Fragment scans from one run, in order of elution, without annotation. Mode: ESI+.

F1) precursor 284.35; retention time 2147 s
84.94:6 / 172.23:5 / 200.20:5 / 238.35:6 / 241.47:14 / 242.94:17 / 249.12:7 / 254.29:5 / 255.55:10 / 256.26:6 / 256.88:8 / 266.11:9 / 270.93:6 / 284.48:100

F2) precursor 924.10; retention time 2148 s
606.52:50 / 824.67:79 / 860.66:50 / 873.90:34 / 878.83:33 / 879.58:35 / 881.87:37 / 892.79:89 / 896.51:38 / 903.94:73 / 905.28:62 / 909.33:36 / 914.99:39 / 923.86:100

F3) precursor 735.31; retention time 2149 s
449.84:41 / 493.09:43 / 575.24:38 / 640.66:94 / 647.72:53 / 659.76:60 / 661.19:44 / 695.29:61 / 699.86:69 / 717.61:62 / 723.41:76 / 726.26:100 / 728.68:63 / 732.29:59

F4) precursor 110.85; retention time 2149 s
89.60:44 / 90.23:100 / 99.10:22 / 110.86:5

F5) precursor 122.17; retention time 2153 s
80.90:2 / 87.69:2 / 94.02:8 / 95.07:4 / 95.77:2 / 103.78:34 / 113.68:31 / 122.12:100

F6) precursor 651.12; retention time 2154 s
235.36:29 / 297.81:24 / 417.96:55 / 492.08:32 / 509.54:31 / 564.52:42 / 583.05:23 / 595.31:60 / 601.31:100 / 605.30:48 / 615.32:25 / 632.93:51 / 636.47:24 / 650.74:32

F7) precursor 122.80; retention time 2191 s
57.07:1 / 80.78:15 / 81.70:2 / 93.89:2 / 94.93:4 / 95.85:2 / 104.82:4 / 113.74:25 / 122.93:100

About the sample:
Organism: Actaea racemosa
Instrument: LTQ XL
Preparation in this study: Plant material and supplements extracted; some extracts fractionated by water-methanol steps; analysed by LC-MS/MS on an LTQ XL.
Sample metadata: material: seed extract
Data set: Analysis of botanicals and botanical supplements by LC-MS/MS-based molecular networking: approaches for annotating plant metabolites and authentication
